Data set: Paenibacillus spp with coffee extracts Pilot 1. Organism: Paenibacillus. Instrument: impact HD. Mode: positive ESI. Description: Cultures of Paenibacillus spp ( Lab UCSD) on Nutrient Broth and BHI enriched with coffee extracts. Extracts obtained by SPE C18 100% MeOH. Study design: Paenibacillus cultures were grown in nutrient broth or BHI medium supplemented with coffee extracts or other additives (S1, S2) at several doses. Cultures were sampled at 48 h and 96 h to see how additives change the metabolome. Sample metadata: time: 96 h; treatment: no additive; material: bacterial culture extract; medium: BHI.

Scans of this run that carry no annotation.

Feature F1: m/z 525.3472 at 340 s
peak 524.3257 / 1
peak 525.3469 / 100

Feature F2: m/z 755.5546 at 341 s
peak 99.0431 / 25
peak 115.0405 / 14
peak 117.0553 / 10
peak 157.0933 / 68
peak 158.0978 / 12
peak 175.1052 / 6
peak 215.1427 / 5
peak 519.2530 / 4
peak 718.4283 / 4
peak 722.4611 / 6
peak 722.9658 / 6
peak 723.4617 / 5
peak 751.9672 / 20
peak 752.4916 / 100
peak 752.9918 / 81
peak 753.4945 / 47
peak 753.9432 / 5
peak 753.9957 / 15

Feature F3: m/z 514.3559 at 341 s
peak 80.9891 / 18
peak 115.0413 / 18
peak 117.0559 / 100
peak 175.1065 / 62
peak 186.9697 / 18
peak 233.1532 / 28
peak 313.1855 / 32
peak 331.1959 / 40
peak 371.2281 / 23
peak 389.2419 / 73
peak 390.2471 / 19
peak 429.2760 / 19
peak 447.2883 / 64
peak 473.3048 / 37
peak 473.7990 / 20
peak 487.3205 / 19
peak 505.3310 / 49
peak 506.3298 / 18

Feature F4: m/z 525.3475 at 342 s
peak 524.3323 / 1
peak 524.8373 / 1
peak 525.3474 / 100

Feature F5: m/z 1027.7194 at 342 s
peak 1025.6956 / 1
peak 1027.7188 / 100

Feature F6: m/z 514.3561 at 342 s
peak 104.9543 / 18
peak 117.0562 / 100
peak 175.1064 / 68
peak 186.9712 / 36
peak 233.1543 / 28
peak 255.1393 / 29
peak 313.1851 / 39
peak 331.1974 / 41
peak 371.2308 / 25
peak 389.2415 / 95
peak 390.2501 / 18
peak 429.2769 / 27
peak 447.2881 / 90
peak 448.2943 / 26
peak 473.3019 / 60
peak 473.8078 / 35
peak 505.3305 / 57
peak 506.3312 / 18

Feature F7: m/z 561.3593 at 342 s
peak 517.3315 / 3
peak 517.8315 / 2
peak 525.3472 / 95
peak 525.8491 / 42
peak 526.3510 / 10
peak 526.8516 / 2
peak 561.3587 / 100

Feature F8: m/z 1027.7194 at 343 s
peak 1025.7045 / 4
peak 1027.7185 / 100

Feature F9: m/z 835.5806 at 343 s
peak 835.5800 / 100

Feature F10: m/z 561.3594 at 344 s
peak 517.3293 / 2
peak 524.3409 / 2
peak 525.3474 / 63
peak 525.8479 / 29
peak 526.3499 / 9
peak 526.8537 / 2
peak 558.0187 / 2
peak 558.3533 / 3
peak 558.6874 / 2
peak 559.3555 / 2
peak 561.3584 / 100

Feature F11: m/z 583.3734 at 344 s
peak 117.0204 / 1
peak 117.0564 / 1
peak 519.2585 / 1
peak 525.3486 / 1
peak 525.8506 / 1
peak 540.3486 / 1
peak 547.3636 / 1
peak 554.3693 / 5
peak 554.8727 / 3
peak 555.3734 / 2
peak 558.0178 / 1
peak 581.3737 / 1
peak 581.8723 / 1
peak 583.3727 / 100

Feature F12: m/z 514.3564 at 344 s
peak 117.0558 / 51
peak 175.1058 / 29
peak 186.9694 / 50
peak 233.1533 / 18
peak 268.9841 / 27
peak 313.1850 / 31
peak 331.1988 / 36
peak 371.2273 / 20
peak 389.2428 / 68
peak 429.2719 / 34
peak 447.2851 / 71
peak 448.2910 / 40
peak 473.3014 / 100
peak 473.8074 / 48
peak 474.2991 / 19
peak 505.3285 / 51
peak 506.3311 / 20
peak 511.8260 / 20

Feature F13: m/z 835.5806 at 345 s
peak 835.5800 / 100

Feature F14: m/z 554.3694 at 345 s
peak 525.3471 / 1
peak 552.6716 / 1
peak 554.3689 / 100

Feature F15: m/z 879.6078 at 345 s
peak 857.5639 / 1
peak 858.5710 / 1
peak 879.6073 / 100

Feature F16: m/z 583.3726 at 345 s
peak 117.0204 / 1
peak 157.0935 / 1
peak 519.2549 / 1
peak 525.3484 / 1
peak 546.3547 / 1
peak 546.8560 / 1
peak 547.3546 / 1
peak 553.0126 / 1
peak 554.3685 / 17
peak 554.8710 / 9
peak 555.3739 / 2
peak 555.8730 / 1
peak 581.3749 / 2
peak 583.3725 / 100

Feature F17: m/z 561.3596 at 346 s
peak 117.0196 / 2
peak 117.0555 / 2
peak 519.2562 / 2
peak 524.3397 / 6
peak 524.8428 / 3
peak 525.3480 / 43
peak 525.8488 / 24
peak 526.3492 / 7
peak 526.8511 / 3
peak 558.0191 / 1
peak 558.3511 / 3
peak 558.6865 / 2
peak 559.3609 / 11
peak 559.5206 / 1
peak 561.3581 / 100

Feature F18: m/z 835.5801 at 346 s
peak 835.5797 / 100

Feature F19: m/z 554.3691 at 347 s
peak 553.3443 / 2
peak 553.8462 / 1
peak 554.3688 / 100

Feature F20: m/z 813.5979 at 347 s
peak 81.0279 / 4
peak 97.0269 / 3
peak 99.0424 / 25
peak 101.0580 / 4
peak 115.0399 / 23
peak 117.0565 / 9
peak 157.0938 / 100
peak 158.0964 / 10
peak 159.1102 / 3
peak 175.1074 / 5
peak 215.1413 / 13
peak 233.1544 / 3
peak 781.5161 / 5
peak 782.0090 / 3
peak 810.5188 / 7
peak 811.0175 / 5
peak 811.5125 / 2
peak 811.9960 / 2

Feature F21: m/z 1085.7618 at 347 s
peak 1083.7174 / 1
peak 1085.7609 / 100

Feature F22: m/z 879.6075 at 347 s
peak 857.5596 / 4
peak 858.5630 / 2
peak 859.5709 / 1
peak 876.5647 / 1
peak 877.0764 / 1
peak 877.5912 / 1
peak 879.6063 / 100

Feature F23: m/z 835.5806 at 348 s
peak 835.5800 / 100

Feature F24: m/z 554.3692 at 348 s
peak 553.3439 / 1
peak 553.8459 / 1
peak 554.3690 / 100

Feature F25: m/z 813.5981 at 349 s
peak 97.0267 / 4
peak 99.0428 / 31
peak 101.0576 / 3
peak 115.0400 / 16
peak 117.0563 / 14
peak 157.0934 / 100
peak 158.0970 / 10
peak 159.1052 / 4
peak 175.1067 / 9
peak 215.1403 / 8
peak 233.1559 / 3
peak 773.5022 / 3
peak 781.5111 / 6
peak 782.0182 / 3
peak 809.5643 / 3
peak 810.5533 / 10
peak 811.0341 / 5
peak 811.5452 / 4

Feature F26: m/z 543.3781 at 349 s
peak 117.0562 / 100
peak 157.0925 / 18
peak 175.1066 / 71
peak 228.9629 / 15
peak 233.1541 / 27
peak 255.1383 / 19
peak 313.1844 / 43
peak 331.1938 / 20
peak 371.2289 / 26
peak 389.2422 / 55
peak 429.2757 / 27
peak 447.2848 / 50
peak 487.3168 / 23
peak 502.3235 / 23
peak 502.8282 / 19
peak 503.3128 / 12
peak 505.3306 / 26
peak 525.3275 / 19

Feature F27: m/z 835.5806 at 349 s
peak 835.5801 / 100

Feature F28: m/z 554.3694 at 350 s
peak 553.3525 / 1
peak 553.8526 / 1
peak 554.3687 / 100

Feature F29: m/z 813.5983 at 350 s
peak 99.0424 / 33
peak 115.0403 / 28
peak 117.0555 / 11
peak 157.0940 / 100
peak 158.0981 / 10
peak 175.1074 / 10
peak 215.1420 / 10
peak 729.4726 / 9
peak 729.9729 / 6
peak 773.5052 / 7
peak 773.9990 / 11
peak 774.5030 / 5
peak 781.5131 / 8
peak 809.5607 / 6
peak 810.5435 / 28
peak 811.0336 / 23
peak 811.5443 / 22
peak 812.0339 / 7

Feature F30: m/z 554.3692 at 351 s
peak 553.3594 / 1
peak 553.8613 / 1
peak 554.3691 / 100
